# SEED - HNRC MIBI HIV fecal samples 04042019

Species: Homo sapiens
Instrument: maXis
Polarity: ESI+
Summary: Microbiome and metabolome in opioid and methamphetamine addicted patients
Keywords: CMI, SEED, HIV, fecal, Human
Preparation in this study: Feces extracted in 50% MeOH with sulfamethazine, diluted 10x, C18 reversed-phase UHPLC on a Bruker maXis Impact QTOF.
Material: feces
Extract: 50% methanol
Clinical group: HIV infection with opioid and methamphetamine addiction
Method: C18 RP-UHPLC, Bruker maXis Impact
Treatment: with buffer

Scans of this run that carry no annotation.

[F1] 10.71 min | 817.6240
```text
456.275:1
537.341:2
814.226:1
814.546:1
814.880:1
815.615:1
817.622:100
```

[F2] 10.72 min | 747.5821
```text
277.220:1
462.264:1
493.319:3
494.319:1
513.396:1
701.519:3
702.513:1
744.516:1
744.990:1
745.479:1
745.575:1
745.627:1
747.580:100
```

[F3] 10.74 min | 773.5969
```text
493.316:1
639.501:2
702.512:1
713.457:1
771.315:1
771.522:1
771.581:1
771.786:1
772.033:1
773.597:100
```

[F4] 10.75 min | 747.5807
```text
133.088:2
327.233:3
419.258:3
493.320:3
513.392:3
701.515:52
702.517:19
703.525:5
744.505:3
745.489:2
745.618:2
747.582:100
```

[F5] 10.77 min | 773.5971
```text
355.075:1
420.260:1
462.273:3
493.319:2
494.323:1
639.498:1
701.514:1
702.518:6
703.530:1
713.443:1
770.511:1
771.122:1
771.325:1
771.469:1
771.566:1
771.720:1
771.779:1
772.033:1
773.597:100
```

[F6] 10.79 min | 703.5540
```text
419.257:16
420.260:4
449.295:5
450.295:2
701.513:52
703.554:100
```

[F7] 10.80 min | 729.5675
```text
449.295:3
450.297:1
675.498:1
685.440:1
686.453:1
727.552:1
729.570:100
```

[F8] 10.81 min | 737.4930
```text
80.951:15
317.213:14
319.223:4
419.256:20
454.296:6
474.347:8
483.355:4
653.520:4
669.424:6
675.499:44
676.503:16
677.493:7
679.528:16
680.538:9
681.539:6
701.515:100
702.519:43
703.527:13
720.555:5
734.594:7
735.001:4
735.499:9
735.840:7
```

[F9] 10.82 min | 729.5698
```text
449.293:5
450.298:2
675.497:1
685.440:7
686.447:4
687.452:1
727.546:1
729.570:100
```

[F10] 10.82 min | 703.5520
```text
327.228:3
419.218:3
419.259:25
420.261:7
449.297:4
701.515:100
703.553:73
```

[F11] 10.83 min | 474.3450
```text
208.044:16
209.056:2
210.046:2
471.341:2
471.390:2
472.332:3
474.345:100
```

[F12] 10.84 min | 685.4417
```text
682.615:1
685.442:100
```

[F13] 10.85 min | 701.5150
```text
223.069:1
327.233:3
328.236:2
355.081:2
409.268:2
419.201:1
419.257:36
420.266:7
438.794:2
449.309:3
467.821:2
496.325:2
496.831:1
554.365:2
627.502:2
698.429:1
699.473:2
699.553:2
701.516:100
```

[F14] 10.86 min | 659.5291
```text
163.151:2
356.297:3
357.281:12
358.289:3
383.143:5
405.267:10
406.268:3
439.209:19
440.214:3
495.272:53
496.275:10
551.333:39
552.338:6
607.397:24
608.397:5
659.528:100
```

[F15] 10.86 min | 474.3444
```text
182.042:1
208.046:11
209.053:8
471.322:1
472.334:1
474.344:100
```

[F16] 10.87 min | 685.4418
```text
405.265:1
685.442:100
```

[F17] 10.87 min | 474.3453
```text
208.046:12
209.053:6
210.056:1
474.345:100
```

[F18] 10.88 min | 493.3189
```text
490.376:100
491.380:50
493.319:84
```

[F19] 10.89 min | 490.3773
```text
243.122:1
287.151:1
381.191:1
487.363:1
490.377:100
```

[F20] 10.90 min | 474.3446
```text
208.046:14
209.052:6
210.053:1
474.345:100
```

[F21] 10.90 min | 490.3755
```text
156.079:1
381.197:1
472.334:1
487.359:1
490.376:100
```

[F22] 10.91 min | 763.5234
```text
101.074:100
102.076:3
419.259:8
420.263:4
434.258:3
679.528:6
680.532:3
701.443:3
701.515:67
702.521:42
703.513:6
706.491:3
759.583:4
760.476:7
760.573:17
760.780:5
761.471:6
761.594:24
763.518:3
```

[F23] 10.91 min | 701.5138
```text
133.105:2
233.180:2
339.269:2
355.071:3
359.026:2
401.255:2
414.303:4
416.322:2
419.256:27
420.262:6
438.294:3
447.302:3
698.402:3
699.484:4
699.588:4
701.514:100
```

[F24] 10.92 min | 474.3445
```text
208.046:15
209.052:7
210.054:1
474.344:100
```

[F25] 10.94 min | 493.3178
```text
490.376:47
491.380:23
493.317:100
```

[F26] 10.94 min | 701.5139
```text
203.181:4
225.046:5
323.279:4
324.284:6
327.227:6
341.288:21
342.287:15
355.069:5
356.077:4
357.074:4
416.319:35
417.328:8
419.254:20
420.260:9
447.294:5
698.460:6
698.557:4
699.541:4
699.591:6
699.966:4
701.515:100
```

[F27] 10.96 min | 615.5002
```text
292.302:1
361.237:13
612.415:1
612.527:2
613.420:3
613.488:2
615.500:100
```

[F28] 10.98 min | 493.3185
```text
127.042:1
142.061:1
171.064:1
381.192:1
490.377:23
491.306:1
491.380:11
493.317:100
```

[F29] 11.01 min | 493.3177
```text
490.378:18
491.312:2
491.381:12
493.319:100
```

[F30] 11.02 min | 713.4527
```text
309.281:1
448.236:2
449.248:1
460.286:4
461.301:2
642.523:3
710.481:1
711.224:1
711.479:1
711.539:1
711.586:1
713.452:100
```

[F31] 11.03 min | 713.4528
```text
309.291:1
438.292:1
448.238:4
449.250:1
460.288:3
461.288:1
642.526:6
643.526:2
711.221:1
711.540:1
713.452:100
```

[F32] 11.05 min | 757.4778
```text
309.288:1
641.518:4
642.527:1
691.526:2
701.518:5
702.519:2
754.538:2
754.858:2
755.183:2
755.518:3
755.612:2
757.475:100
```

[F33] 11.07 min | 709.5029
```text
89.060:8
137.134:3
165.091:7
177.116:8
277.220:3
448.244:14
625.385:4
641.521:100
642.521:41
643.515:5
706.157:4
706.500:7
706.815:5
706.987:7
707.072:5
707.166:12
707.483:10
707.558:11
```

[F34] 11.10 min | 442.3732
```text
135.118:4
165.091:4
176.073:86
177.077:10
442.371:100
```

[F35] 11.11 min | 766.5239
```text
451.237:5
615.503:8
641.510:7
642.519:4
713.440:4
763.528:7
763.610:4
764.544:6
766.526:100
```

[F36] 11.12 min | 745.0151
```text
175.137:5
233.194:3
277.223:3
407.210:3
460.287:9
461.288:4
462.271:5
538.355:3
581.351:3
615.497:9
616.506:6
625.393:3
653.519:3
669.421:3
701.513:7
713.453:4
741.435:3
741.536:3
741.578:4
742.109:3
742.467:4
742.540:39
745.014:100
```

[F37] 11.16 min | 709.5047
```text
233.196:4
276.197:4
277.222:4
448.241:22
449.245:4
641.519:100
642.519:49
643.517:8
706.475:5
706.571:4
706.870:5
706.995:8
707.175:11
707.486:14
707.567:6
```

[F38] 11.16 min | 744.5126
```text
165.092:5
460.286:13
615.503:11
625.392:6
712.480:5
741.566:7
741.702:4
741.905:5
742.077:4
742.155:6
742.539:45
742.908:4
744.514:100
```

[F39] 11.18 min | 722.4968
```text
233.196:3
277.223:4
438.284:3
581.378:4
582.385:3
641.512:13
642.526:4
670.426:3
685.442:7
713.444:4
719.558:3
719.619:2
720.570:3
722.500:100
```

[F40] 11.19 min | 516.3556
```text
208.046:4
474.344:100
475.347:49
476.347:7
516.362:8
```
